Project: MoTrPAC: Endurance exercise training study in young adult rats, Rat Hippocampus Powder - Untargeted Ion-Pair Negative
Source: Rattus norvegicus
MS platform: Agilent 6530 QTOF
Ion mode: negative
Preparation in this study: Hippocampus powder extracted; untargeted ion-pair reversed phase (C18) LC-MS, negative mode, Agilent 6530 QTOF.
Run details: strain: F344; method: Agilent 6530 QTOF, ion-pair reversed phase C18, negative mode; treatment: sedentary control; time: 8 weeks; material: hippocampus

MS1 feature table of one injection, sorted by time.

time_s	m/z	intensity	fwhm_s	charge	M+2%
851	993.040	1.6e3	14	-	-
851	1005.036	1.5e3	23	-	-
851	1038.039	1.5e3	19	-	-
851	1062.059	1.5e3	18	-	-
851	1152.079	1.5e3	15	-	-
851	1025.037	1.4e3	19	-	-
851	1016.060	1.4e3	14	-	-
851	1053.044	1.4e3	25	-	-
851	1168.077	1.4e3	11	-	-
851	1004.055	1.3e3	8	-	-
851	1023.032	1.3e3	11	-	-
851	1017.047	1.1e3	33	-	-
851	977.021	1.1e3	22	-	-
851	940.034	1.1e3	17	-	-
852	1169.053	2.0e3	19	-	-
852	1123.018	1.8e3	11	-	-
852	1125.028	1.8e3	25	-	-
852	1067.043	1.5e3	13	-	-
852	1088.052	1.5e3	8	-	-
852	1196.065	1.4e3	17	-	-
852	1079.030	1.4e3	15	-	-
852	1042.037	1.3e3	8	-	-
852	1049.042	1.3e3	12	-	-
852	995.011	1.2e3	11	-	-
852	143.991	1.2e3	21	-	-
852	941.009	1.1e3	8	-	-
852	967.036	1.1e3	13	-	-
852	947.030	1.1e3	12	-	-
853	467.276	3.0e3	9	-	-
853	1101.016	1.9e3	9	-	-
853	1119.020	1.8e3	9	-	-
853	1091.019	1.7e3	7	-	-
853	1153.023	1.6e3	9	-	-
853	1139.025	1.6e3	8	-	-
853	1115.018	1.5e3	9	-	-
853	1076.036	1.4e3	10	-	-
853	1005.013	1.4e3	9	-	-
853	954.028	9.9e2	7	-	-
854	467.287	3.3e3	17	-	-
854	1091.043	1.9e3	31	-	-
854	1143.051	1.9e3	27	-	-
854	1189.051	1.9e3	32	-	-
854	1080.059	1.9e3	16	-	-
854	1119.051	1.8e3	21	-	-
854	1093.046	1.8e3	23	-	-
854	1175.051	1.7e3	32	-	-
854	1068.044	1.7e3	22	-	-
854	1176.071	1.7e3	20	-	-
854	1055.043	1.5e3	25	-	-
854	1039.009	1.5e3	11	-	-
854	1160.071	1.5e3	14	-	-
854	1032.056	1.5e3	29	-	-
854	1163.064	1.4e3	11	-	-
854	1086.064	1.4e3	21	-	-
854	1166.055	1.4e3	11	-	-
854	1063.046	1.4e3	23	1	-
854	1010.038	1.4e3	10	-	-
854	1031.040	1.3e3	19	-	-
854	994.053	1.2e3	11	-	-
854	992.053	1.1e3	11	-	-
854	1012.055	1.1e3	10	-	-
854	1024.040	1.1e3	8	-	-
855	1191.024	2.0e3	10	1	-
855	1160.032	1.7e3	7	-	-
855	1027.007	1.6e3	27	-	-
855	1180.036	1.6e3	9	-	-
855	415.343	1.4e3	7	-	-
855	1025.020	1.2e3	8	-	-
856	572.312	4.2e3	21	-	-
856	739.395	2.1e3	7	-	-
856	1173.052	2.0e3	18	-	-
856	1171.056	2.0e3	31	-	-
856	1114.062	1.8e3	17	-	-
856	1137.052	1.8e3	22	-	-
856	1098.052	1.6e3	10	-	-
856	1035.040	1.6e3	8	-	-
856	1112.061	1.6e3	23	-	-
856	1194.063	1.6e3	21	-	-
856	1072.052	1.6e3	19	-	-
856	1056.031	1.6e3	5	-	-
856	1154.065	1.5e3	20	-	-
856	1168.041	1.5e3	8	-	-
856	1156.057	1.5e3	28	-	-
856	1002.049	1.4e3	14	-	-
856	1015.025	1.4e3	11	-	-
856	1087.050	1.4e3	25	-	-
856	979.036	1.3e3	10	-	-
856	1198.061	1.3e3	21	-	-
856	1000.027	1.3e3	12	-	-
856	1048.053	1.3e3	26	-	-
856	968.057	1.0e3	22	-	-
856	1004.032	1.0e3	12	-	-
856	974.051	1.0e3	14	-	-
857	572.297	3.7e3	9	-	-
857	1062.020	2.1e3	9	-	-
857	1143.018	2.0e3	8	-	-
857	982.011	1.8e3	9	-	-
857	1174.023	1.7e3	9	1	-
857	1137.021	1.7e3	16	-	-
857	1155.024	1.7e3	25	-	-
